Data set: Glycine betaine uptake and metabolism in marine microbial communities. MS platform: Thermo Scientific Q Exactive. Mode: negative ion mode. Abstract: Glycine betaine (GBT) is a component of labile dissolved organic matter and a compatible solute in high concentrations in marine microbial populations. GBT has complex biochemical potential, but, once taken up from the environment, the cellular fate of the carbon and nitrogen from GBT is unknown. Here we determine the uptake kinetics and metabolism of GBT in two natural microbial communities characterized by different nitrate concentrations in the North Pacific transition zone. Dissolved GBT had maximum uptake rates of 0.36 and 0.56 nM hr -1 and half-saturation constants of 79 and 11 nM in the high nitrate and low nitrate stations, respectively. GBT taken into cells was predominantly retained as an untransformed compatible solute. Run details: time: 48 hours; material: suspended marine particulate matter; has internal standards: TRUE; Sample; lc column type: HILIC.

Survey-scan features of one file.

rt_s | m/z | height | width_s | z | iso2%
1103 | 191.0569 | 1.5e5 | 9 | - | -
1103 | 72.0079 | 1.3e5 | 9 | - | -
1103 | 244.9034 | 1.0e5 | 7 | - | -
1103 | 275.9090 | 7.1e4 | 8 | - | -
1104 | 61.0107 | 1.5e5 | 8 | - | -
1105 | 60.9667 | 7.8e5 | 8 | - | -
1105 | 115.0389 | 1.7e5 | 15 | - | -
1105 | 135.0553 | 1.5e5 | 18 | - | -
1105 | 67.0290 | 1.3e5 | 8 | - | -
1105 | 112.9981 | 9.9e4 | 12 | - | -
1106 | 190.9743 | 1.5e5 | 41 | - | -
1108 | 121.0508 | 6.8e5 | 11 | - | -
1108 | 159.0668 | 6.1e5 | 16 | - | -
1108 | 133.0509 | 5.4e5 | 9 | - | -
1108 | 189.0775 | 3.2e5 | 11 | - | -
1108 | 160.0508 | 3.0e5 | 15 | - | -
1108 | 173.0825 | 2.6e5 | 6 | - | -
1108 | 146.0714 | 2.4e5 | 5 | - | -
1108 | 61.0051 | 2.0e5 | 10 | - | -
1108 | 191.0934 | 1.1e5 | 7 | - | -
1108 | 256.9468 | 1.0e5 | 8 | - | -
1108 | 245.9136 | 1.0e5 | 12 | - | -
1108 | 137.9394 | 1.0e5 | 8 | - | -
1109 | 131.0353 | 9.2e5 | 5 | - | -
1109 | 120.0556 | 8.2e5 | 11 | - | -
1109 | 118.0400 | 6.8e5 | 10 | - | -
1109 | 171.0668 | 6.7e5 | 5 | - | -
1109 | 90.0085 | 5.5e5 | 23 | - | -
1109 | 162.0665 | 4.6e5 | 5 | - | -
1109 | 187.0620 | 3.1e5 | 4 | - | -
1109 | 133.0397 | 2.6e5 | 14 | - | -
1109 | 190.0729 | 2.4e5 | 15 | - | -
1109 | 119.0239 | 2.3e5 | 5 | - | -
1109 | 201.0777 | 1.8e5 | 6 | - | -
1109 | 119.0602 | 1.8e5 | 15 | - | -
1109 | 94.0286 | 1.6e5 | 7 | - | -
1109 | 184.0623 | 1.5e5 | 8 | - | -
1109 | 133.0590 | 1.4e5 | 10 | - | -
1109 | 134.9808 | 1.2e5 | 28 | - | -
1111 | 60.8695 | 6.2e5 | 9 | - | -
1111 | 60.9570 | 2.1e5 | 9 | - | -
1112 | 248.9222 | 1.2e5 | 12 | - | -
1112 | 262.9072 | 9.0e4 | 8 | - | -
1113 | 60.9670 | 4.9e5 | 9 | - | -
1115 | 63.9994 | 1.8e5 | 5 | - | -
1115 | 203.9283 | 1.1e5 | 5 | - | -
1116 | 61.0164 | 5.5e5 | 14 | - | -
1119 | 253.9026 | 1.8e5 | 23 | - | -
1119 | 112.9981 | 9.9e4 | 9 | - | -
1120 | 89.0232 | 1.1e5 | 11 | - | -
1122 | 82.0286 | 9.1e5 | 8 | - | -
1122 | 95.0239 | 8.4e5 | 8 | - | -
1122 | 121.0508 | 8.3e5 | 8 | - | -
1122 | 82.0398 | 8.2e5 | 4 | - | -
1122 | 150.0663 | 8.1e5 | 7 | - | -
1122 | 108.0191 | 7.9e5 | 4 | - | -
1122 | 107.0239 | 7.7e5 | 4 | - | -
1122 | 81.0445 | 7.5e5 | 8 | - | -
1122 | 175.0617 | 7.0e5 | 6 | - | -
1122 | 133.0509 | 7.0e5 | 4 | - | -
1122 | 171.0667 | 6.7e5 | 5 | - | -
1122 | 86.0235 | 6.6e5 | 8 | - | -
1122 | 110.0348 | 6.5e5 | 5 | - | -
1122 | 65.9972 | 6.4e5 | 5 | - | -
1122 | 162.0664 | 5.7e5 | 4 | - | -
1122 | 159.0667 | 5.5e5 | 7 | - | -
1122 | 149.0458 | 5.3e5 | 4 | - | -
1122 | 124.0505 | 5.2e5 | 8 | - | -
1122 | 76.9868 | 5.2e5 | 5 | - | -
1122 | 99.0187 | 5.1e5 | 4 | - | -
1122 | 97.0395 | 4.8e5 | 7 | - | -
1122 | 138.0662 | 4.7e5 | 4 | - | -
1122 | 111.0188 | 4.5e5 | 6 | - | -
1122 | 111.0552 | 4.5e5 | 8 | - | -
1122 | 125.0345 | 4.5e5 | 8 | - | -
1122 | 93.0082 | 4.4e5 | 5 | - | -
1122 | 202.0729 | 4.1e5 | 16 | - | -
1122 | 173.0460 | 4.1e5 | 6 | - | -
1122 | 161.0459 | 3.9e5 | 8 | - | -
1122 | 166.0614 | 3.9e5 | 5 | - | -
1122 | 69.0082 | 3.8e5 | 6 | - | -
1122 | 116.0243 | 3.8e5 | 8 | - | -
1122 | 187.0620 | 3.7e5 | 8 | - | -
1122 | 113.0345 | 3.4e5 | 7 | - | -
1122 | 94.0035 | 3.4e5 | 6 | - | -
1122 | 172.0621 | 3.4e5 | 20 | - | -
1122 | 216.0886 | 3.1e5 | 21 | - | -
1122 | 67.0289 | 3.1e5 | 9 | - | -
1122 | 146.0714 | 3.0e5 | 10 | - | -
1122 | 144.0558 | 3.0e5 | 15 | - | -
1122 | 201.0776 | 3.0e5 | 13 | - | -
1122 | 190.0728 | 2.8e5 | 12 | - | -
1122 | 198.0779 | 2.8e5 | 27 | - | -
1122 | 139.0502 | 2.7e5 | 6 | - | -
1122 | 228.0889 | 2.5e5 | 10 | - | -
1122 | 160.0620 | 2.4e5 | 8 | - | -
1122 | 134.0713 | 2.3e5 | 24 | - | -
1122 | 117.0187 | 2.3e5 | 6 | - | -
1122 | 123.0188 | 2.2e5 | 25 | - | -
1122 | 96.0555 | 2.2e5 | 25 | - | -
1122 | 94.0285 | 2.1e5 | 8 | - | -
1122 | 210.0781 | 1.9e5 | 12 | - | -
1122 | 214.0803 | 1.8e5 | 25 | - | -
1122 | 108.0555 | 1.6e5 | 8 | - | -
1122 | 147.0303 | 1.4e5 | 9 | - | -
1122 | 161.0825 | 1.0e5 | 7 | - | -
1123 | 60.9566 | 2.9e5 | 25 | - | -
1123 | 265.9101 | 1.8e5 | 44 | - | -
1123 | 129.0295 | 8.5e4 | 16 | - | -
1124 | 214.9333 | 1.2e5 | 8 | - | -
1126 | 72.9919 | 1.3e5 | 22 | - | -
1127 | 61.0272 | 2.7e5 | 7 | - | -
1127 | 213.0729 | 1.5e5 | 8 | - | -
1127 | 133.0591 | 1.1e5 | 10 | - | -
1128 | 118.0399 | 6.3e5 | 8 | - | -
1128 | 157.0511 | 6.1e5 | 17 | - | -
1128 | 189.0775 | 4.0e5 | 16 | - | -
1128 | 119.0240 | 2.5e5 | 15 | - | -
1128 | 61.0087 | 1.5e5 | 21 | - | -
1128 | 174.0665 | 1.4e5 | 16 | - | -
1130 | 61.9981 | 2.3e5 | 5 | - | -
1130 | 256.9110 | 2.0e5 | 62 | - | -
1130 | 134.9808 | 1.2e5 | 27 | - | -
1130 | 123.9009 | 1.2e5 | 25 | - | -
1131 | 67.0290 | 1.7e5 | 13 | - | -
1131 | 191.0569 | 1.2e5 | 14 | - | -
1131 | 150.0299 | 1.0e5 | 9 | - | -
1133 | 90.0085 | 6.1e5 | 20 | - | -
1133 | 146.0350 | 3.0e5 | 8 | - | -
1133 | 61.0361 | 2.7e5 | 13 | - | -
1133 | 94.0286 | 1.7e5 | 10 | - | -
1135 | 108.0555 | 1.2e5 | 7 | - | -
1135 | 84.0078 | 1.9e5 | 64 | - | -
1135 | 133.0590 | 9.2e4 | 9 | - | -
1136 | 60.8695 | 7.9e5 | 6 | - | -
1136 | 105.0446 | 7.2e5 | 4 | - | -
1136 | 118.0399 | 7.2e5 | 4 | - | -
1136 | 121.0396 | 3.8e5 | 22 | - | -
1136 | 190.9743 | 1.3e5 | 26 | - | -
1137 | 129.0910 | 1.4e5 | 41 | - | -
1138 | 115.0389 | 1.6e5 | 81 | - | -
1138 | 244.9034 | 1.4e5 | 28 | - | -
1138 | 141.0005 | 8.6e4 | 10 | - | -
1139 | 63.9994 | 1.7e5 | 9 | - | -
1140 | 94.0035 | 9.7e4 | 10 | - | -
1141 | 101.0344 | 1.4e5 | 23 | - | -
1142 | 60.9745 | 1.5e5 | 18 | - | -
1143 | 61.0268 | 3.0e5 | 22 | - | -
1143 | 80.0105 | 1.9e5 | 10 | - | -
1143 | 214.9333 | 1.4e5 | 23 | - | -
1144 | 60.8695 | 6.2e5 | 12 | - | -
1145 | 339.9044 | 1.1e5 | 8 | - | -
1146 | 105.9348 | 1.5e5 | 14 | - | -
1149 | 138.0186 | 1.7e5 | 11 | - | -
1149 | 171.1382 | 1.5e5 | 35 | - | -
1149 | 127.0502 | 1.2e5 | 10 | - | -
1149 | 165.0186 | 1.0e5 | 11 | - | -
1150 | 227.8811 | 2.1e5 | 9 | - | -
1150 | 114.9351 | 1.5e5 | 57 | - | -
1150 | 239.1052 | 8.0e4 | 8 | - | -
1151 | 61.0271 | 2.9e5 | 17 | - | -
1151 | 75.9934 | 2.9e5 | 248 | - | -
1151 | 338.8961 | 1.2e5 | 9 | - | -
1152 | 61.0358 | 3.2e5 | 78 | - | -
1152 | 90.0085 | 9.1e5 | 10 | - | -
1152 | 105.0446 | 9.0e5 | 7 | - | -
1152 | 134.0349 | 8.8e5 | 8 | - | -
1152 | 120.0556 | 8.8e5 | 4 | - | -
1152 | 163.0616 | 8.3e5 | 7 | - | -
1152 | 133.0509 | 7.5e5 | 4 | - | -
1152 | 171.0667 | 7.3e5 | 7 | - | -
1152 | 157.0510 | 6.7e5 | 6 | - | -
1152 | 147.0666 | 4.3e5 | 4 | - | -
1152 | 160.0506 | 4.1e5 | 7 | - | -
1152 | 121.0395 | 4.1e5 | 8 | - | -
1152 | 202.0730 | 3.8e5 | 6 | - | -
1152 | 172.0621 | 3.5e5 | 7 | - | -
1152 | 146.0349 | 3.4e5 | 8 | - | -
1152 | 198.0779 | 3.3e5 | 11 | - | -
1152 | 137.0346 | 3.3e5 | 7 | - | -
1152 | 216.0887 | 3.3e5 | 8 | - | -
1152 | 173.0460 | 3.1e5 | 35 | - | -
1152 | 164.0456 | 3.0e5 | 8 | - | -
1152 | 146.0713 | 2.9e5 | 6 | - | -
1152 | 210.0781 | 2.5e5 | 23 | - | -
1152 | 116.0243 | 2.5e5 | 10 | - | -
1152 | 178.0614 | 2.0e5 | 11 | - | -
1152 | 161.0824 | 1.9e5 | 10 | - | -
1152 | 139.0502 | 1.6e5 | 22 | - | -
1152 | 165.0774 | 1.5e5 | 10 | - | -
1152 | 150.0299 | 1.3e5 | 6 | - | -
1152 | 110.0429 | 1.2e5 | 6 | - | -
1154 | 76.9901 | 3.3e5 | 33 | - | -
1154 | 133.9839 | 1.1e5 | 9 | - | -
1154 | 245.9137 | 8.8e4 | 17 | - | -
1155 | 272.9242 | 1.8e5 | 111 | - | -
1156 | 138.0187 | 1.6e5 | 35 | - | -
1156 | 107.0370 | 1.3e5 | 6 | - | -
1158 | 249.9702 | 1.5e5 | 84 | - | -
1160 | 122.0349 | 8.0e5 | 4 | - | -
